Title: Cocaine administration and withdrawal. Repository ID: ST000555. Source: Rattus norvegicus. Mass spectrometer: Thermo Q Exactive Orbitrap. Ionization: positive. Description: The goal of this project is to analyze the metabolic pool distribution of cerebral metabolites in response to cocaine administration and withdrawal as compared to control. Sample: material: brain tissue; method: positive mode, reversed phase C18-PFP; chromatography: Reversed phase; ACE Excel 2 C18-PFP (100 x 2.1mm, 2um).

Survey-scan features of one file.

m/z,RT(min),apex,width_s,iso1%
509.1,4.26,4.6e4,3,-
764.6,4.26,4.2e4,3,50
917.7,4.27,7.4e4,5,-
914.1,4.27,7.2e4,3,39
506.0,4.27,4.5e4,2,19
524.7,4.27,4.1e4,2,-
992.2,4.28,7.0e4,3,-
971.3,4.28,6.2e4,3,-
775.7,4.28,5.5e4,2,-
517.5,4.28,5.5e4,2,-
983.7,4.28,4.8e4,4,-
891.9,4.28,4.4e4,2,-
117.2,4.28,4.3e4,15,-
991.0,4.28,4.0e4,6,-
986.9,4.29,1.4e5,2,95
986.2,4.29,9.4e4,2,-
178.0,4.29,9.3e4,2,-
994.0,4.29,7.1e4,4,68
913.4,4.29,4.4e4,4,-
922.1,4.29,3.9e4,3,-
998.5,4.29,3.7e4,3,-
984.2,4.29,1.3e5,3,-
307.2,4.29,8.9e4,3,-
989.3,4.29,6.3e4,2,-
996.2,4.29,6.2e4,3,-
539.4,4.29,6.0e4,2,-
95.5,4.29,5.7e4,13,-
993.5,4.29,5.6e4,3,76
520.5,4.29,4.8e4,2,33
797.6,4.29,4.5e4,2,-
532.2,4.30,5.1e4,2,-
985.7,4.30,5.1e4,3,-
526.5,4.30,4.4e4,3,47
533.2,4.30,3.7e4,2,50
190.1,4.31,3.3e4,4,-
144.3,4.31,3.2e4,8,-
541.2,4.31,6.3e4,2,33
547.3,4.31,6.0e4,2,38
960.5,4.31,3.4e4,9,-
97.9,4.31,3.1e4,8,-
554.2,4.32,7.4e4,2,-
228.2,4.32,3.2e4,6,-
553.0,4.33,4.4e4,3,-
380.4,4.33,4.2e4,2,-
561.5,4.33,8.9e4,3,-
862.7,4.33,4.0e4,3,-
841.2,4.33,3.9e4,3,-
842.5,4.33,3.7e4,3,-
954.0,4.34,8.2e4,3,-
865.0,4.34,6.1e4,2,-
562.4,4.34,5.9e4,2,-
555.7,4.34,5.0e4,2,-
969.4,4.34,5.0e4,3,-
953.1,4.34,3.4e4,3,-
851.1,4.34,3.4e4,3,66
937.9,4.34,3.3e4,4,-
865.5,4.35,1.2e5,3,41
938.3,4.35,7.2e4,4,82
957.7,4.35,4.8e4,3,-
964.2,4.35,3.9e4,3,-
576.3,4.35,6.6e4,2,48
583.5,4.35,6.5e4,2,-
570.5,4.35,6.1e4,2,-
863.4,4.35,3.9e4,3,-
564.5,4.35,3.6e4,3,49
242.0,4.37,9.5e4,2,-
590.8,4.37,5.9e4,2,51
231.0,4.37,5.9e4,3,-
453.3,4.37,5.5e4,2,-
214.2,4.37,3.5e4,9,-
885.6,4.38,5.5e4,5,27
737.1,4.38,5.5e4,2,-
598.1,4.38,5.1e4,3,-
928.3,4.38,4.9e4,4,-
888.2,4.38,3.9e4,2,-
579.2,4.38,3.4e4,2,-
932.7,4.38,6.7e4,4,-
454.4,4.38,4.9e4,6,37
452.3,4.38,4.1e4,3,-
927.9,4.39,1.3e5,3,34
611.5,4.39,1.1e5,2,-
984.2,4.39,1.1e5,5,56
989.4,4.39,1.0e5,4,-
929.5,4.39,9.8e4,3,-
997.0,4.39,8.8e4,4,75
999.4,4.39,4.9e4,4,-
600.0,4.39,4.6e4,2,32
951.1,4.39,4.1e4,2,-
767.6,4.39,4.0e4,4,-
746.1,4.39,3.3e4,3,36
987.6,4.40,1.4e5,3,44
908.7,4.40,1.2e5,4,-
917.0,4.40,1.1e5,3,-
930.9,4.40,9.0e4,3,66
854.4,4.40,6.9e4,3,48
990.9,4.40,6.8e4,5,-
827.0,4.40,5.3e4,3,-
941.2,4.40,5.1e4,3,-
765.0,4.40,4.7e4,3,43
986.6,4.40,4.5e4,5,-
866.9,4.40,4.4e4,3,-
832.8,4.40,4.1e4,2,-
751.5,4.40,3.9e4,4,69
613.0,4.40,3.8e4,2,-
759.4,4.40,3.7e4,2,-
908.0,4.40,3.5e4,5,-
962.7,4.40,3.3e4,4,-
464.8,4.40,3.2e4,3,-
930.1,4.41,1.3e5,3,48
997.5,4.41,8.0e4,5,-
927.0,4.41,7.8e4,3,-
981.1,4.41,6.2e4,3,-
765.4,4.41,6.0e4,4,-
943.6,4.41,6.0e4,6,-
614.4,4.41,5.9e4,3,-
760.1,4.41,4.8e4,2,63
985.6,4.41,4.4e4,5,-
849.7,4.41,4.3e4,3,-
770.8,4.41,4.2e4,4,-
318.3,4.41,3.3e4,2,-
626.0,4.41,1.3e5,3,-
474.0,4.41,9.6e4,2,-
986.1,4.41,6.1e4,5,-
620.2,4.41,6.0e4,2,63
627.4,4.41,3.6e4,2,-
192.1,4.41,3.4e4,4,-
608.7,4.41,3.2e4,3,-
230.2,4.42,3.7e4,4,-
472.2,4.42,3.2e4,4,-
999.8,4.42,3.2e4,6,-
485.0,4.43,1.3e5,2,42
640.5,4.43,1.2e5,3,-
480.7,4.43,5.5e4,3,-
634.7,4.43,4.8e4,2,-
642.3,4.43,4.7e4,2,-
971.7,4.43,1.5e5,3,-
977.5,4.43,1.3e5,6,-
971.0,4.43,1.1e5,3,-
992.3,4.43,6.5e4,2,-
481.4,4.43,3.4e4,4,-
115.2,4.43,3.2e4,51,-
983.7,4.44,1.3e5,2,71
496.1,4.44,1.2e5,2,35
988.9,4.44,1.1e5,2,70
655.1,4.44,6.9e4,2,-
491.9,4.44,5.5e4,2,-
840.2,4.44,5.2e4,6,-
483.2,4.44,4.7e4,3,-
656.8,4.44,4.2e4,2,-
643.7,4.44,3.6e4,2,-
330.1,4.44,3.4e4,10,-
650.6,4.44,3.3e4,2,-
479.0,4.44,3.3e4,3,-
979.1,4.45,5.2e4,4,-
650.2,4.45,3.7e4,3,-
507.0,4.46,1.4e5,2,50
669.8,4.46,6.1e4,2,-
290.2,4.46,5.1e4,2,-
850.7,4.46,4.2e4,4,-
502.9,4.46,3.8e4,3,-
291.2,4.46,3.4e4,3,-
839.6,4.46,7.6e4,2,-
775.8,4.46,5.3e4,3,-
944.5,4.46,4.4e4,4,-
847.6,4.46,4.1e4,2,61
836.1,4.46,3.6e4,2,-
756.6,4.46,3.4e4,3,-
490.2,4.46,3.3e4,2,-
204.2,4.47,8.2e4,5,-
770.3,4.47,7.0e4,2,-
851.4,4.47,6.3e4,4,-
852.1,4.47,6.2e4,3,45
877.2,4.47,5.5e4,3,-
236.0,4.47,5.4e4,3,-
778.3,4.47,5.3e4,2,-
783.1,4.47,4.3e4,2,-
886.2,4.47,4.1e4,4,-
795.1,4.47,4.0e4,2,-
895.4,4.47,3.9e4,4,-
790.8,4.47,3.6e4,2,-
522.3,4.47,3.6e4,2,-
870.6,4.47,3.4e4,3,-
793.2,4.47,3.2e4,3,-
824.5,4.47,3.2e4,4,-
924.9,4.47,3.2e4,2,-
896.8,4.47,3.1e4,2,-
865.7,4.47,1.4e5,4,32
518.3,4.47,1.1e5,2,44
465.6,4.47,9.0e4,2,-
791.2,4.47,7.9e4,3,49
797.3,4.47,7.8e4,3,-
684.6,4.47,7.1e4,2,-
805.3,4.47,7.0e4,2,70
818.8,4.47,6.9e4,3,-
857.0,4.47,6.7e4,2,42
751.4,4.47,5.7e4,2,-
873.3,4.47,5.5e4,2,-
876.3,4.47,5.5e4,2,-
951.9,4.47,4.5e4,2,-
685.1,4.47,4.3e4,3,-
